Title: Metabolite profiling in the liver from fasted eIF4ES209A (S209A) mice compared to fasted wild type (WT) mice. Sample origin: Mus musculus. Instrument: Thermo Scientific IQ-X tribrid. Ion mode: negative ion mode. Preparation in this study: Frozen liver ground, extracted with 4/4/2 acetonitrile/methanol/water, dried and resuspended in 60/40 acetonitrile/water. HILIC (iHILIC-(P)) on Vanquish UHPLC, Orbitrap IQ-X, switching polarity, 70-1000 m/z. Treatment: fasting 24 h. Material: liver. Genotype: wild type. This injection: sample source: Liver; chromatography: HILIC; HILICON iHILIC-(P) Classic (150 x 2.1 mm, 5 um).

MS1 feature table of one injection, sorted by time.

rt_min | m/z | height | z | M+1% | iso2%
9.83 | 593.043 | 3.4e4 | - | - | -
9.83 | 356.990 | 2.9e4 | - | - | -
9.83 | 402.011 | 2.4e4 | - | - | -
9.83 | 272.995 | 2.0e4 | - | - | -
9.85 | 449.024 | 2.0e5 | 1 | 15 | -
9.85 | 282.953 | 1.8e5 | 1 | 3 | 4
9.85 | 116.929 | 4.3e4 | - | - | -
9.85 | 691.182 | 2.7e4 | 1 | 36 | -
9.85 | 407.053 | 2.1e4 | - | - | -
9.85 | 252.943 | 1.8e4 | - | - | -
9.85 | 555.598 | 1.6e4 | - | - | -
9.85 | 144.030 | 1.5e4 | - | - | -
9.88 | 665.069 | 2.1e5 | 1 | 25 | -
9.88 | 588.075 | 1.6e5 | 1 | 18 | -
9.88 | 332.031 | 1.3e5 | 2 | 22 | -
9.88 | 216.910 | 3.7e4 | - | - | -
9.88 | 154.966 | 3.4e4 | - | - | -
9.88 | 293.534 | 2.9e4 | - | - | -
9.88 | 268.974 | 2.1e4 | - | - | -
9.88 | 763.036 | 2.1e4 | - | - | -
9.90 | 79.957 | 1.7e5 | - | - | -
9.90 | 196.932 | 6.7e4 | - | - | -
9.90 | 195.927 | 6.5e4 | - | - | -
9.90 | 96.964 | 5.1e4 | - | - | -
9.90 | 118.942 | 2.9e4 | - | - | -
9.93 | 388.056 | 9.8e4 | - | - | -
9.93 | 96.963 | 7.9e4 | 1 | 13 | 79
9.93 | 97.960 | 5.8e4 | - | - | -
9.93 | 174.937 | 3.8e4 | - | - | -
9.93 | 807.079 | 3.5e4 | - | - | -
9.93 | 96.964 | 2.6e4 | - | - | -
9.95 | 289.068 | 2.1e5 | 1 | 10 | -
9.95 | 271.057 | 1.4e5 | 1 | 12 | 11
9.95 | 129.019 | 1.3e5 | 1 | 10 | -
9.95 | 260.078 | 3.0e4 | - | - | -
9.95 | 404.044 | 2.3e4 | - | - | -
9.95 | 78.790 | 2.1e4 | - | - | -
9.95 | 272.078 | 2.1e4 | - | - | -
9.95 | 731.094 | 2.0e4 | - | - | -
9.98 | 667.064 | 2.3e5 | 1 | 40 | 47
9.98 | 255.233 | 1.4e5 | - | - | -
9.98 | 254.991 | 1.3e5 | - | - | -
9.98 | 272.089 | 1.2e5 | 1 | 12 | -
9.98 | 333.029 | 1.2e5 | 2 | 41 | -
9.98 | 304.061 | 9.5e4 | - | - | -
9.98 | 633.126 | 8.6e4 | 1 | 20 | 14
9.98 | 966.205 | 7.0e4 | 2 | 97 | -
9.98 | 338.049 | 6.8e4 | - | - | -
9.98 | 74.991 | 6.0e4 | - | - | -
9.98 | 152.785 | 5.8e4 | - | - | -
9.98 | 334.027 | 5.4e4 | 2 | 24 | -
9.98 | 365.091 | 4.8e4 | 1 | 15 | -
9.98 | 917.220 | 4.4e4 | 2 | 78 | -
9.98 | 152.789 | 4.0e4 | - | - | -
9.98 | 152.535 | 3.6e4 | - | - | -
9.98 | 76.267 | 3.5e4 | - | - | -
9.98 | 243.062 | 3.1e4 | - | - | -
9.98 | 140.072 | 3.1e4 | - | - | -
9.98 | 76.268 | 2.9e4 | - | - | -
9.98 | 378.061 | 2.6e4 | - | - | -
9.98 | 639.104 | 2.5e4 | 1 | 60 | -
9.98 | 672.059 | 2.0e4 | - | - | -
9.98 | 153.036 | 1.9e4 | - | - | -
9.98 | 673.058 | 1.9e4 | 1 | 56 | -
9.98 | 203.043 | 1.8e4 | - | - | -
9.98 | 929.299 | 1.7e4 | - | - | -
9.98 | 254.078 | 1.7e4 | - | - | -
9.98 | 184.061 | 1.7e4 | - | - | -
9.98 | 482.102 | 1.5e4 | - | - | -
9.98 | 348.087 | 1.5e4 | - | - | -
9.98 | 283.074 | 1.4e4 | - | - | -
9.98 | 765.032 | 1.3e4 | - | - | -
10.00 | 85.029 | 1.5e5 | - | - | -
10.00 | 195.051 | 9.5e4 | 1 | 7 | -
10.00 | 322.060 | 6.6e4 | - | - | -
10.00 | 296.064 | 4.3e4 | - | - | -
10.00 | 84.009 | 3.7e4 | - | - | -
10.00 | 279.233 | 3.0e4 | - | - | -
10.00 | 605.144 | 2.9e4 | - | - | -
10.00 | 215.056 | 2.4e4 | - | - | -
10.00 | 649.098 | 2.2e4 | 1 | 35 | -
10.00 | 321.065 | 1.9e4 | - | - | -
10.00 | 229.072 | 1.4e4 | - | - | -
10.00 | 302.068 | 1.4e4 | - | - | -
10.03 | 276.558 | 4.3e4 | - | - | -
10.03 | 247.057 | 3.9e4 | - | - | -
10.03 | 261.073 | 3.8e4 | - | - | -
10.03 | 353.004 | 3.1e4 | - | - | -
10.03 | 229.047 | 2.5e4 | - | - | -
10.06 | 554.123 | 1.6e5 | 1 | 21 | 7
10.06 | 201.077 | 2.0e4 | - | - | -
10.06 | 203.056 | 1.8e4 | - | - | -
10.06 | 197.040 | 1.7e4 | - | - | -
10.06 | 304.553 | 1.6e4 | - | - | -
10.06 | 695.189 | 1.5e4 | - | - | -
10.08 | 395.088 | 1.1e5 | 1 | 12 | -
10.08 | 610.113 | 3.6e4 | - | - | -
10.08 | 352.071 | 2.8e4 | - | - | -
10.08 | 309.065 | 1.9e4 | - | - | -
10.08 | 112.988 | 1.5e4 | - | - | -
